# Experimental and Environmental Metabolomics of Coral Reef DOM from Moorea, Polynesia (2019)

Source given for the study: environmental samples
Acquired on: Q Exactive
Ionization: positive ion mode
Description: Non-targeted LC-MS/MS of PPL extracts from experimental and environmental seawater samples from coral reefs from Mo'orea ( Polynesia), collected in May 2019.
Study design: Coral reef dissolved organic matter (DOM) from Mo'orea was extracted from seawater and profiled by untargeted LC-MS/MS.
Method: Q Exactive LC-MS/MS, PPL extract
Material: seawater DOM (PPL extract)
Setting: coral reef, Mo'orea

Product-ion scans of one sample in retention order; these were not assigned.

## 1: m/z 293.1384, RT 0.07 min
107.0857:35% / 119.0854:48% / 131.0857:41% / 145.1015:49% / 157.1014:41% /
159.0802:43% / 159.1171:67% / 161.0967:37% / 173.0957:41% / 173.1328:43% /
175.1112:37% / 187.1121:47% / 191.1064:40% / 201.0910:36% / 201.1267:53% /
215.1069:37% / 219.1372:39% / 229.1224:76% / 233.1171:38% / 247.1320:100% /
275.1294:89% / 275.1645:47%

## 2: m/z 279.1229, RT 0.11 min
119.0860:35% / 121.1015:27% / 131.0854:23% / 133.1011:26% / 145.1015:42% /
149.0236:100% / 159.0809:28% / 159.1171:37% / 171.1163:23% / 173.0962:38% /
173.1328:36% / 187.1121:40% / 191.1070:28% / 201.0912:26% / 205.1224:32% /
215.1073:39% / 215.1430:32% / 219.1010:35% / 233.1167:55% / 233.1532:35% /
261.1135:46% / 261.1494:28%

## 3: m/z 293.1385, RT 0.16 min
119.0856:48% / 133.1015:42% / 135.0806:40% / 145.1016:63% / 147.0806:40% /
147.1170:36% / 159.0805:50% / 159.1168:64% / 161.0963:39% / 173.0965:60% /
173.1327:38% / 177.0912:49% / 187.1118:78% / 201.1273:69% / 205.1226:51% /
215.1071:59% / 229.1224:93% / 233.1170:60% / 247.1326:100% / 257.1184:57% /
275.1292:93% / 275.1649:54%

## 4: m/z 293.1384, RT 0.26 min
105.0700:44% / 119.0857:41% / 133.1012:47% / 135.0802:45% / 145.1014:67% /
159.0807:42% / 159.1170:61% / 173.0963:52% / 175.1121:48% / 177.0911:46% /
187.1117:74% / 201.1270:72% / 205.1221:51% / 215.1067:57% / 219.1010:44% /
229.1221:88% / 233.1169:56% / 247.0972:43% / 247.1318:88% / 275.0932:45% /
275.1286:100% / 275.1651:54%

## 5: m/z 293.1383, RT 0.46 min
105.0698:46% / 107.0855:38% / 119.0859:52% / 133.1016:43% / 145.1011:62% /
159.0804:42% / 159.1167:52% / 161.0960:36% / 173.0962:54% / 173.1320:46% /
177.0914:39% / 187.1120:71% / 201.1275:62% / 205.1218:44% / 215.1076:46% /
229.1225:86% / 229.1590:36% / 233.1168:54% / 247.1313:85% / 257.1161:40% /
275.1289:100% / 275.1645:43%

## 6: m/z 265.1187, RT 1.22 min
83.0495:2% / 84.0448:3% / 85.0287:2% / 95.0496:2% / 110.0603:2% /
111.0443:3% / 126.0551:9% / 128.0708:4% / 152.0712:2% / 159.1172:2% /
170.0813:15% / 188.0921:13% / 204.1018:2% / 219.1149:2% / 220.0980:2% /
220.1187:2% / 221.1288:3% / 229.1340:2% / 247.1090:26% / 247.1450:7% /
248.0929:2% / 265.1205:100%

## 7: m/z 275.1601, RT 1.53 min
95.0496:4% / 109.0654:4% / 112.0759:4% / 113.0602:4% / 137.0966:6% /
138.0551:5% / 139.0867:100% / 140.0705:6% / 141.1022:18% / 147.0815:4% /
154.0864:24% / 161.0963:4% / 163.0869:31% / 181.0973:49% / 183.1138:8% /
201.1237:8% / 215.1393:15% / 225.1247:4% / 233.1501:27% / 257.0913:4% /
257.1482:9% / 275.1628:57%

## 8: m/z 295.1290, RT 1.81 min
84.0810:4% / 105.0704:3% / 109.0652:3% / 119.0860:3% / 123.0798:7% /
133.1017:3% / 138.0919:3% / 207.1144:4% / 232.0964:5% / 233.1291:7% /
234.1129:4% / 249.1248:8% / 250.1103:4% / 251.1407:4% / 259.1082:7% /
260.0926:4% / 277.0834:3% / 277.1188:38% / 277.1541:5% / 278.1042:9% /
278.1423:3% / 295.1309:100%

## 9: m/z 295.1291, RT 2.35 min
95.0493:5% / 124.0758:5% / 140.0709:5% / 161.0960:5% / 188.1067:5% /
189.0901:6% / 195.0770:4% / 231.1139:7% / 232.0963:5% / 233.1289:12% /
234.1125:5% / 235.1090:5% / 249.1250:15% / 250.1062:5% / 251.1387:6% /
259.1079:6% / 260.0912:5% / 277.1196:56% / 277.1540:11% / 278.1016:11% /
278.1453:4% / 295.1309:100%

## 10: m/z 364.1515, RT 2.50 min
112.0758:3% / 138.0551:3% / 152.1072:3% / 266.1754:100% / 311.1125:3% /
346.1346:3% / 347.1242:2% / 364.1512:33%

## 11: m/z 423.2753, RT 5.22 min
80.0546:13% / 87.0442:13% / 89.0598:100% / 95.0492:3% / 102.0676:12% /
109.0650:3% / 124.0811:7% / 131.0705:3% / 133.0860:61% / 134.0893:3% /
146.0941:3% / 155.0988:6% / 164.1045:4% / 177.1123:23% / 199.1260:7% /
221.1383:8% / 283.1745:4% / 359.1494:3% / 387.1389:3% / 388.1387:3% /
405.1497:4% / 406.1445:3%

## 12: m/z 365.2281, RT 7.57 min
105.0700:43% / 107.0856:59% / 109.0648:52% / 119.0857:54% / 121.1013:52% /
123.0805:60% / 135.0807:44% / 145.1012:41% / 159.1171:41% / 171.1167:49% /
185.1323:41% / 187.1122:43% / 199.1119:46% / 213.1276:41% / 259.1331:42% /
269.1541:41% / 283.1693:43% / 287.1642:46% / 301.1799:66% / 329.1748:68% /
347.1482:48% / 347.1857:100%

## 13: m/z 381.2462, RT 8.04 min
81.0701:19% / 83.0494:12% / 93.0700:23% / 95.0856:19% / 97.0649:14% /
105.0700:16% / 107.0856:19% / 109.0649:16% / 109.1013:12% / 119.0856:13% /
121.0649:12% / 121.1012:18% / 123.0805:18% / 131.0856:12% / 133.1012:17% /
145.1012:14% / 159.1170:12% / 161.0963:11% / 177.1276:17% / 346.1721:14% /
364.1846:16% / 381.2474:100%

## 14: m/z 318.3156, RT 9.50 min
95.0855:1% / 113.0597:70% / 318.3156:100%

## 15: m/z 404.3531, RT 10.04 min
85.0286:100% / 86.0319:40% / 87.0326:41% / 88.0360:9% / 144.1020:2% /
344.2780:3% / 345.2806:9% / 404.3561:86%

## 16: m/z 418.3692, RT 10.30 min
99.0442:100% / 100.0475:49% / 101.0483:34% / 102.0516:9% / 359.2963:4%

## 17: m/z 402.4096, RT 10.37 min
81.0701:2% / 85.0285:89% / 86.0318:20% / 95.0855:2% / 109.1012:2% /
144.1019:2% / 343.2757:6% / 402.4092:100%

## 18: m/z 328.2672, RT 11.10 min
81.0701:75% / 83.0857:49% / 93.0700:18% / 95.0856:85% / 97.1013:36% /
107.0857:23% / 109.1013:67% / 119.0857:23% / 121.1012:32% / 123.1169:36% /
133.1013:34% / 135.1170:22% / 147.1171:26% / 149.1327:19% / 161.1326:27% /
163.1483:20% / 245.2266:91% / 263.2372:100% / 280.2638:77% / 287.2406:34% /
311.2400:22% / 328.2633:84%

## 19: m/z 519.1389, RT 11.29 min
91.0575:24% / 149.0451:21% / 167.0556:36% / 221.0845:3% / 223.0637:4% /
225.0429:4% / 239.0948:7% / 281.0510:11% / 283.0309:9% / 299.0620:100% /
344.9769:23% / 359.0286:12% / 415.0372:11%

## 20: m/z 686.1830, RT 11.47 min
91.0575:37% / 167.0556:4% / 223.0639:47% / 225.0431:39% / 227.0224:8% /
266.9982:2% / 268.9786:6% / 281.0506:11% / 283.0306:8% / 285.0100:32% /
297.0829:13% / 299.0620:100% / 303.0206:6% / 355.0703:91% / 359.0289:15% /
371.1015:15% / 373.0811:14% / 429.0893:13%

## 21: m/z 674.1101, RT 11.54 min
91.0575:67% / 149.0450:35% / 167.0556:86% / 223.0641:9% / 225.0433:16% /
227.0233:4% / 239.0956:11% / 299.0614:16% / 344.9761:11% / 359.0295:7% /
400.9841:4% / 402.9632:3% / 415.0361:8% / 418.9958:28% / 460.9498:14% /
475.0026:3% / 478.9614:11% / 518.9373:5% / 534.9708:100% / 549.0203:4% /
552.9808:35% / 623.0432:29%

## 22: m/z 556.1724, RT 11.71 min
89.0599:3% / 91.0574:29% / 133.0858:2% / 223.0639:77% / 225.0427:56% /
227.0218:10% / 243.0703:5% / 268.9792:4% / 281.0509:10% / 283.0301:8% /
285.0098:23% / 287.0075:3% / 297.0831:16% / 299.0619:100% / 303.0214:6% /
355.0703:43% / 357.0674:7% / 371.1020:11% / 373.0811:8% / 420.9933:2%

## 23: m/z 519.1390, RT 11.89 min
91.0575:24% / 149.0450:20% / 167.0556:36% / 221.0846:3% / 223.0636:4% /
225.0428:6% / 239.0949:8% / 281.0512:13% / 283.0305:11% / 299.0620:100% /
344.9767:26% / 359.0286:11% / 415.0373:12%

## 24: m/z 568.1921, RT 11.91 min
91.0574:42% / 149.0450:9% / 167.0556:19% / 181.0712:4% / 223.0639:31% /
225.0431:18% / 237.0795:79% / 239.0953:5% / 268.9787:7% / 281.0509:11% /
283.0306:5% / 285.0100:30% / 297.0834:5% / 299.0620:100% / 303.0208:7% /
344.9767:9% / 355.0701:63% / 359.0290:14% / 371.1017:21% / 373.0811:10% /
415.0366:10% / 503.1103:4%

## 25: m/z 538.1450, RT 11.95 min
91.0575:6% / 149.0450:6% / 167.0557:10% / 223.0639:71% / 225.0432:42% /
227.0224:9% / 239.0955:3% / 281.0513:11% / 282.2775:3% / 283.0299:4% /
283.2830:3% / 297.0825:5% / 299.0621:100% / 344.9773:4% / 359.0297:2% /
415.0386:3% / 418.9949:6% / 503.1092:4%

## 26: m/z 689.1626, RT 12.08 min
91.0575:100% / 92.0569:13% / 149.0452:22% / 167.0556:48% / 225.0436:17% /
239.0956:20% / 240.0967:15% / 285.0099:16% / 299.0615:30% / 300.0624:28% /
344.9741:16% / 355.0699:19% / 356.0700:27% / 359.0290:14% / 360.0298:21% /
361.0273:17% / 362.0267:18% / 415.0383:19% / 416.0382:25% / 418.9982:16% /
419.9955:22% / 461.9520:14%

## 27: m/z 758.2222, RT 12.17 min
91.0575:45% / 149.0450:21% / 167.0555:33% / 221.0852:8% / 225.0432:24% /
227.0223:4% / 239.0952:29% / 281.0515:13% / 283.0313:5% / 285.0099:9% /
299.0620:100% / 341.0184:4% / 342.9981:5% / 344.9767:19% / 355.0702:16% /
359.0288:42% / 373.0826:3% / 415.0374:15% / 418.9949:3% / 429.0896:13% /
503.1088:9%

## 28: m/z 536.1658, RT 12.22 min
91.0575:14% / 149.0450:18% / 167.0556:27% / 221.0843:3% / 223.0640:4% /
225.0432:5% / 239.0952:8% / 281.0511:12% / 283.0307:6% / 299.0621:100% /
344.9769:16% / 359.0289:10% / 415.0370:14% / 503.1081:5%

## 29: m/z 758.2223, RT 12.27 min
91.0575:33% / 149.0450:17% / 167.0556:33% / 221.0845:10% / 225.0432:17% /
227.0234:3% / 239.0951:24% / 281.0505:10% / 283.0312:4% / 285.0099:7% /
295.1039:2% / 299.0620:100% / 324.9873:2% / 341.0163:4% / 342.9975:3% /
344.9765:14% / 355.0701:14% / 359.0288:40% / 373.0816:2% / 415.0369:14% /
429.0892:12% / 503.1089:10%

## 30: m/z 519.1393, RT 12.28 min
91.0575:25% / 149.0451:22% / 167.0556:36% / 221.0850:3% / 223.0640:5% /
225.0432:7% / 239.0951:8% / 266.9995:2% / 281.0511:12% / 283.0307:12% /
299.0621:100% / 344.9769:24% / 359.0288:9% / 415.0369:10%

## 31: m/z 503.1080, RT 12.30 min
91.0575:27% / 149.0451:30% / 167.0556:51% / 221.0847:5% / 239.0952:12% /
281.0511:11% / 283.0307:9% / 299.0620:100% / 344.9769:27% / 359.0290:12% /
415.0371:19% / 503.1048:2%

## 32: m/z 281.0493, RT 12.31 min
81.0697:77% / 93.0697:52% / 95.0853:80% / 105.0700:40% / 107.9561:34% /
109.1009:97% / 119.0856:45% / 121.1010:84% / 123.1163:54% / 133.1017:62% /
135.1167:75% / 147.1169:35% / 149.1326:74% / 161.0957:33% / 161.1326:55% /
173.0963:34% / 203.1055:41% / 205.1939:40% / 231.2103:90% / 266.9982:100% /
281.0499:77%

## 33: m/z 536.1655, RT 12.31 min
91.0574:12% / 149.0449:24% / 167.0555:30% / 221.0845:4% / 223.0637:5% /
225.0430:6% / 239.0950:8% / 281.0510:14% / 283.0305:7% / 299.0619:100% /
344.9767:19% / 359.0287:9% / 415.0369:12% / 503.1076:4%

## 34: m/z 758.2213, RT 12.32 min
91.0575:35% / 149.0451:20% / 167.0556:31% / 221.0845:11% / 225.0431:19% /
227.0223:3% / 239.0951:26% / 281.0519:12% / 283.0307:3% / 285.0097:8% /
295.1039:3% / 299.0621:100% / 303.0211:3% / 341.0184:5% / 342.9980:3% /
344.9767:17% / 355.0698:16% / 359.0291:46% / 415.0377:16% / 418.9953:2% /
429.0893:12% / 503.1090:10%

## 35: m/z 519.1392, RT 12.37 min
91.0575:21% / 149.0450:20% / 167.0556:35% / 221.0851:2% / 223.0638:3% /
225.0431:5% / 239.0953:8% / 281.0509:12% / 283.0310:9% / 299.0620:100% /
344.9769:21% / 359.0289:8% / 415.0367:10%

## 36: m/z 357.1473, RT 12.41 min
81.0699:3% / 89.0013:3% / 91.0575:5% / 121.8567:4% / 133.8740:4% /
170.0094:3% / 227.9673:4% / 263.2522:4% / 294.3630:3% / 314.9090:3% /
357.1474:100%

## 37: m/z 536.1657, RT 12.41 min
91.0574:13% / 149.0450:19% / 167.0555:28% / 221.0845:3% / 223.0638:4% /
225.0430:5% / 239.0951:8% / 281.0510:13% / 283.0306:6% / 299.0619:100% /
344.9767:17% / 359.0287:10% / 415.0369:15% / 503.1076:5%

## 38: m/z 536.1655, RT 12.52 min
91.0574:15% / 149.0450:18% / 167.0556:28% / 221.0845:3% / 223.0639:5% /
225.0430:5% / 239.0952:8% / 281.0511:12% / 283.0307:6% / 299.0620:100% /
344.9768:17% / 359.0288:10% / 415.0370:14% / 503.1075:5%

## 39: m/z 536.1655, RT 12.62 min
91.0575:13% / 149.0451:16% / 167.0556:27% / 221.0846:3% / 223.0641:4% /
225.0432:4% / 239.0953:8% / 281.0511:12% / 283.0307:6% / 299.0621:100% /
344.9770:16% / 359.0290:9% / 415.0371:15% / 503.1086:5%

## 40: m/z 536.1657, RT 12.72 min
91.0575:14% / 149.0450:16% / 167.0556:27% / 221.0845:3% / 223.0637:4% /
225.0433:5% / 239.0952:8% / 281.0511:11% / 283.0312:6% / 299.0620:100% /
344.9769:14% / 359.0288:9% / 415.0374:14% / 503.1093:5%

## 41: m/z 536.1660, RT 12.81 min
91.0575:13% / 149.0451:16% / 167.0556:28% / 221.0849:3% / 223.0645:5% /
225.0432:5% / 239.0954:7% / 281.0510:11% / 283.0305:4% / 299.0621:100% /
344.9771:17% / 359.0289:10% / 415.0375:15% / 503.1071:4%

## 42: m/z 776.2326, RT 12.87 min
91.0575:79% / 149.0450:17% / 167.0556:25% / 223.0639:33% / 225.0431:30% /
239.0951:7% / 268.9787:12% / 281.0510:12% / 283.0307:6% / 285.0099:60% /
297.0826:9% / 299.0620:94% / 303.0207:13% / 341.0177:6% / 344.9771:6% /
355.0703:100% / 359.0289:68% / 371.1017:37% / 373.0809:15% / 415.0374:7% /
429.0891:26% / 445.1202:6%

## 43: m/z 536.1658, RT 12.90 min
91.0575:14% / 149.0451:14% / 167.0557:30% / 221.0853:3% / 223.0638:4% /
225.0426:5% / 239.0954:9% / 281.0511:12% / 283.0301:6% / 299.0621:100% /
344.9770:15% / 359.0287:10% / 415.0376:17% / 503.1062:5%

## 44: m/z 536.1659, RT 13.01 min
91.0575:12% / 149.0450:16% / 167.0556:28% / 221.0858:4% / 223.0644:4% /
225.0432:5% / 239.0956:8% / 281.0516:12% / 283.0304:5% / 299.0620:100% /
344.9768:13% / 359.0292:9% / 415.0377:17% / 503.1081:6%

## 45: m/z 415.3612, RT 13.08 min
80.9481:6% / 90.9767:3% / 99.0442:100% / 356.2890:3% / 357.1474:47% /
415.3617:38%

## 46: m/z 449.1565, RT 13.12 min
91.0543:4% / 105.0701:5% / 176.9997:5% / 195.0111:3% / 281.0986:5% /
283.1151:4% / 341.0506:3% / 353.0530:3% / 355.0675:5% / 363.0716:8% /
367.1014:7% / 379.0859:4% / 381.0828:21% / 383.0980:57% / 385.1127:16% /
401.1092:5% / 403.1241:98% / 408.1297:9% / 421.1350:100% / 426.1401:67% /
444.1496:20% / 449.1563:4%

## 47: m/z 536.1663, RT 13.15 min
91.0575:13% / 149.0451:18% / 167.0557:28% / 223.0637:4% / 225.0432:5% /
239.0950:7% / 281.0512:12% / 283.0308:5% / 299.0620:100% / 344.9763:16% /
359.0279:9% / 415.0366:12% / 503.1082:5%
